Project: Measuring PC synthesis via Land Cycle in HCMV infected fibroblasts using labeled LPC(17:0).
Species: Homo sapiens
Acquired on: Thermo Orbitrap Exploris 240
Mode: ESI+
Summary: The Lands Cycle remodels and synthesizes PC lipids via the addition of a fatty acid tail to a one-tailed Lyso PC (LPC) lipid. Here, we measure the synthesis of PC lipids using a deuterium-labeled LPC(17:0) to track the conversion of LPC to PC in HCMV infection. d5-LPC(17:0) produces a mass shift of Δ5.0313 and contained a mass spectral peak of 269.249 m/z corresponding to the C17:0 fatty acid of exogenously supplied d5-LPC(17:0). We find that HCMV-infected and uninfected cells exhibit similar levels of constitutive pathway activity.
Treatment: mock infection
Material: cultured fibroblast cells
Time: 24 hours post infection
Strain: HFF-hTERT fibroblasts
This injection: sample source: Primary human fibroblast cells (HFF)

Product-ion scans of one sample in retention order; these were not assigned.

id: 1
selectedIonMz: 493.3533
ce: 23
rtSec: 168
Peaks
(107.9639,54)
(172.0031,52)
(202.0892,100)
$$$$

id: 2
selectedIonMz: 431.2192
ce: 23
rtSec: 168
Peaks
(76.9470,17)
(289.2463,17)
(361.0269,29)
(431.2198,100)
$$$$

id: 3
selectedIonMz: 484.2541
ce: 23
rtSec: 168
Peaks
(59.9870,51)
(92.1063,42)
(202.0894,100)
(308.7024,56)
$$$$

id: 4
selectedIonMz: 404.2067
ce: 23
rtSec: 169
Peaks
(63.0117,97)
(92.1190,96)
(255.0092,92)
(313.8759,89)
(334.7033,86)
(401.0712,100)
$$$$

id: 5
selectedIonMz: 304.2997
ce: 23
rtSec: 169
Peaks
(54.0040,7)
(61.9957,8)
(304.2998,100)
$$$$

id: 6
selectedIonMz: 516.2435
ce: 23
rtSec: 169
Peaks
(84.0373,1)
(261.0007,1)
(355.3101,1)
(516.2428,100)
$$$$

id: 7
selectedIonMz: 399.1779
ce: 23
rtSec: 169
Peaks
(155.1411,3)
(200.8396,3)
(201.8163,3)
(311.9926,4)
(399.1775,100)
$$$$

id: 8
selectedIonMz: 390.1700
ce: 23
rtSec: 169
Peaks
(54.9425,81)
(59.9424,80)
(64.9146,64)
(76.8754,75)
(160.9270,70)
(174.9842,66)
(268.0974,100)
(340.0506,73)
$$$$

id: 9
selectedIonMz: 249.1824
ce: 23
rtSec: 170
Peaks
(228.9624,4)
(249.1837,100)
$$$$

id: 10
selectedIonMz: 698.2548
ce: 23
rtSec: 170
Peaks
(138.0495,80)
(144.9537,87)
(217.8272,86)
(228.9664,100)
(279.7351,91)
(295.1034,98)
(593.4186,92)
(610.4857,83)
$$$$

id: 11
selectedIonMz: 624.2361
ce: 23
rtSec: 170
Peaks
(73.9046,91)
(167.9195,96)
(218.7640,92)
(296.0193,100)
(538.6443,88)
(610.7565,92)
$$$$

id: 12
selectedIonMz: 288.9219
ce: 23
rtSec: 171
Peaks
(66.9075,15)
(89.8829,17)
(190.1841,18)
(193.0557,17)
(202.0777,100)
(271.2059,29)
$$$$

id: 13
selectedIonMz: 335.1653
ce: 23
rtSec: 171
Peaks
(202.0777,100)
(203.0817,18)
(258.7240,16)
(303.7313,16)
$$$$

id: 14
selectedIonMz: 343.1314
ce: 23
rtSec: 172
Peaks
(76.0989,7)
(153.0741,6)
(173.1575,7)
(200.7607,7)
(202.0780,23)
(228.9679,7)
(240.2322,8)
(258.2303,6)
(294.0382,7)
(343.1309,100)
$$$$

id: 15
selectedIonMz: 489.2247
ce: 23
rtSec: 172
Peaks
(72.0636,5)
(88.0796,5)
(108.9219,6)
(173.0374,6)
(202.0780,22)
(337.9916,6)
(418.9958,6)
(489.2246,100)
$$$$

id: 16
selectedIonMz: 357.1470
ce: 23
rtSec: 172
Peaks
(73.0467,2)
(91.8849,1)
(93.8699,1)
(116.8758,1)
(150.8687,1)
(202.0772,7)
(203.0818,2)
(298.2464,1)
(312.2085,2)
(357.1471,100)
$$$$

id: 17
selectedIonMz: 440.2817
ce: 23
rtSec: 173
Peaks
(52.9052,28)
(108.9969,25)
(202.0775,100)
(228.9645,30)
$$$$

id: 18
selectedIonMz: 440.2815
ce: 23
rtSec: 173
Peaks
(78.0988,100)
(154.0260,85)
(224.2851,96)
(226.9472,84)
(249.7243,76)
(311.1299,87)
(353.8114,77)
(383.0955,80)
$$$$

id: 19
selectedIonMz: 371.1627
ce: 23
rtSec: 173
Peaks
(72.0647,8)
(95.0341,8)
(268.2636,16)
(355.0700,14)
(371.1633,100)
$$$$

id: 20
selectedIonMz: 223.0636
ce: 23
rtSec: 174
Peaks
(51.9904,11)
(184.9518,11)
(203.0851,86)
(209.0111,13)
(223.0636,100)
$$$$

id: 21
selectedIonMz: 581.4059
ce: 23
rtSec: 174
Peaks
(274.1707,91)
(340.6530,84)
(369.7999,99)
(432.7005,85)
(436.6735,100)
$$$$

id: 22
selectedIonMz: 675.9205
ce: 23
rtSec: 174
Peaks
(89.0597,78)
(105.0699,100)
(117.0911,74)
(133.0862,78)
(177.1122,48)
(256.2434,34)
(469.6927,38)
(471.3224,39)
(593.4007,35)
(602.3082,40)
$$$$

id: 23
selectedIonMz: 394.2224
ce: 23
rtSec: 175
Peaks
(113.0210,86)
(146.8468,83)
(188.1523,86)
(223.8331,85)
(227.0559,100)
$$$$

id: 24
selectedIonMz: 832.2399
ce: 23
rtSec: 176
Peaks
(149.0385,8)
(149.0456,14)
(221.0852,13)
(228.9744,8)
(239.0952,15)
(252.8030,8)
(281.0518,11)
(299.0626,15)
(355.0699,100)
(429.0900,19)
$$$$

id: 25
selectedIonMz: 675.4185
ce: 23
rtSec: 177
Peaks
(88.0175,34)
(105.0699,100)
(139.1555,37)
(176.1279,49)
(187.7988,34)
(202.0895,56)
(203.7586,40)
(408.8069,36)
(591.7966,35)
$$$$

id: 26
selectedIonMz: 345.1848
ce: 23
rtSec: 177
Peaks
(88.0882,97)
(111.9218,78)
(143.9865,79)
(181.1044,76)
(228.9622,100)
$$$$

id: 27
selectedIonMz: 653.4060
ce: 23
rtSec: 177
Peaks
(202.0892,100)
(204.8913,62)
(289.2488,60)
(290.0585,73)
(357.1455,67)
(453.7459,78)
(633.6829,57)
$$$$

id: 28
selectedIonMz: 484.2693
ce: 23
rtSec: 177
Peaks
(56.9854,40)
(57.0467,45)
(61.9270,49)
(64.9983,47)
(67.9772,47)
(202.0894,93)
(352.9286,44)
(484.2757,100)
$$$$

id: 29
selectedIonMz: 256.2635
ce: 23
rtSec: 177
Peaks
(256.2632,100)
$$$$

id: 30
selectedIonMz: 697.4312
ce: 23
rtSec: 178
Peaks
(80.9479,83)
(89.0599,100)
(105.0701,78)
(105.9693,42)
(133.0858,59)
(168.1838,38)
(182.0449,43)
(197.8396,44)
(202.0894,88)
(228.9640,47)
$$$$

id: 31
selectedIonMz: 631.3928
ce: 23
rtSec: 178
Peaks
(133.0861,100)
(311.0794,87)
(467.3569,74)
(496.7707,80)
(523.4433,71)
(574.6273,69)
$$$$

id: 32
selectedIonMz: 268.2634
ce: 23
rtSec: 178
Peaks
(54.9955,6)
(55.8999,7)
(87.8893,7)
(152.0018,6)
(268.2635,100)
$$$$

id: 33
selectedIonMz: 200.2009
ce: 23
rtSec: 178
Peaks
(88.0757,1)
(200.2008,100)
$$$$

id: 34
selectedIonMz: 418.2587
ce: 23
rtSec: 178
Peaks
(200.9509,100)
(267.9845,97)
(294.0180,96)
(299.8604,97)
(334.6973,78)
(373.6620,94)
$$$$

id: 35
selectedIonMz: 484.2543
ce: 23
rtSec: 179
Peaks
(54.6323,83)
(56.4500,88)
(65.5365,89)
(67.3202,89)
(86.1411,89)
(91.6202,91)
(95.2840,88)
(138.2143,93)
(146.2767,84)
(361.3810,100)
$$$$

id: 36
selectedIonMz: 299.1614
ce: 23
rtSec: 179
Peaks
(102.9145,19)
(106.0311,19)
(202.0894,35)
(225.1278,36)
(228.9642,38)
(299.1637,100)
$$$$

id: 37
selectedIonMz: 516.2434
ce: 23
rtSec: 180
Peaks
(195.2293,1)
(202.0895,2)
(228.9678,2)
(336.8468,1)
(516.2429,100)
$$$$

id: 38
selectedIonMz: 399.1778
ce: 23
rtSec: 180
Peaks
(72.9135,2)
(192.9616,2)
(194.8828,2)
(228.9671,3)
(290.2232,2)
(399.1774,100)
$$$$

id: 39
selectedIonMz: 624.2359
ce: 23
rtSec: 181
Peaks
(118.1142,87)
(130.9306,90)
(145.9747,76)
(151.0040,84)
(218.0844,82)
(348.7761,80)
(373.1007,83)
(375.3858,78)
(488.1586,83)
(561.5142,100)
$$$$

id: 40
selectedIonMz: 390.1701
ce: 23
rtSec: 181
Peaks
(50.9660,58)
(79.0397,58)
(117.9597,56)
(218.1283,58)
(228.9673,100)
(247.8946,67)
(325.2486,59)
$$$$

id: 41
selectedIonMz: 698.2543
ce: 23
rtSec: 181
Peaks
(80.9480,95)
(82.9448,70)
(202.0893,98)
(220.9635,65)
(221.0843,64)
(228.9677,100)
(295.1024,82)
(331.6786,75)
(369.1219,66)
(410.4048,62)
$$$$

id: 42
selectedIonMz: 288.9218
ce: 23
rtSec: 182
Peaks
(90.9767,100)
(137.0523,41)
(220.9349,49)
$$$$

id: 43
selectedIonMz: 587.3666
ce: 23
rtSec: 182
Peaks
(129.5600,50)
(180.8003,58)
(202.0891,100)
(311.5834,56)
(350.2415,63)
$$$$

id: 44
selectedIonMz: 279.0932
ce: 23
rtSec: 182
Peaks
(79.9856,4)
(94.0359,5)
(102.9748,4)
(202.0893,9)
(261.2223,5)
(279.0931,100)
$$$$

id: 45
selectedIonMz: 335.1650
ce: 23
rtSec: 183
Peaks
(60.9351,85)
(100.9992,82)
(159.8640,100)
$$$$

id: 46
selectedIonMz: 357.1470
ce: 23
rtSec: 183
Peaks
(73.0468,3)
(174.2167,1)
(186.9469,1)
(228.9618,2)
(357.1468,100)
$$$$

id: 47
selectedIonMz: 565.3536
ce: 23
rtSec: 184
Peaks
(141.4423,90)
(190.2135,80)
(303.6562,98)
(403.9232,100)
(406.8281,87)
$$$$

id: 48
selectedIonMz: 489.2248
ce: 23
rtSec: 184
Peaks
(85.9451,5)
(194.1564,5)
(489.2241,100)
$$$$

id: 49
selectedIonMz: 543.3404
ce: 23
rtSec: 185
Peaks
(173.0629,41)
(184.0738,100)
(202.0892,71)
(225.0572,47)
(276.9317,46)
(352.9015,48)
(534.4933,50)
$$$$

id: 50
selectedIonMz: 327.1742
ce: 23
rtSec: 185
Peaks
(50.9696,34)
(105.0697,53)
(140.0417,35)
(146.9096,38)
(327.1747,100)
$$$$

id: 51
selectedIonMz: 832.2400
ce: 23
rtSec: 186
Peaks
(202.0774,52)
(221.0851,10)
(239.0952,14)
(281.0510,14)
(299.0621,30)
(355.0699,100)
(359.0288,11)
(415.0379,13)
(429.0868,12)
(514.1946,9)
$$$$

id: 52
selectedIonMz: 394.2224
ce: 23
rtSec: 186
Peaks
(191.2225,13)
(202.0780,100)
(299.1731,13)
(337.8550,14)
$$$$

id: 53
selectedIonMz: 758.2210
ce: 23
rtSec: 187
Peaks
(202.0782,27)
(221.0848,16)
(239.0954,18)
(281.0509,37)
(299.0616,100)
(355.0699,48)
(359.0290,37)
(415.0359,40)
(429.0885,71)
(503.1079,55)
$$$$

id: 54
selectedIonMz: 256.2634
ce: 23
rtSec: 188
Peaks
(202.0781,1)
(256.2633,100)
$$$$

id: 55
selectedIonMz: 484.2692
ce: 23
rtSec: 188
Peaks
(69.9183,16)
(202.0782,100)
(221.7496,17)
(285.0026,17)
(356.9529,17)
(367.8387,17)
(387.6616,16)
(449.3774,17)
(484.2755,32)
$$$$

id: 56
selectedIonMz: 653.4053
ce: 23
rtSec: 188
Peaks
(198.6684,20)
(202.0785,100)
(258.9770,21)
(263.6306,21)
(457.6184,22)
(635.2543,19)
$$$$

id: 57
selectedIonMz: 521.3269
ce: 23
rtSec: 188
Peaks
(125.9289,19)
(202.0781,100)
(203.0814,38)
(310.2523,20)
(375.9329,20)
(434.1402,23)
$$$$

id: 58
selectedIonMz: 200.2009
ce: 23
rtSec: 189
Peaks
(88.0757,1)
(200.2008,100)
$$$$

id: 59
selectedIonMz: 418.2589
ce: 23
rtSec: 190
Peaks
(69.5082,92)
(83.7057,68)
(90.7717,77)
(113.3623,73)
(123.5112,100)
(228.9623,84)
(339.1251,81)
(374.5657,88)
$$$$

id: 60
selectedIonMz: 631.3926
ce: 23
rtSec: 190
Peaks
(177.1118,100)
(179.0993,69)
(188.0849,76)
(210.1628,76)
(288.7422,73)
(590.1083,79)
(596.0994,84)
$$$$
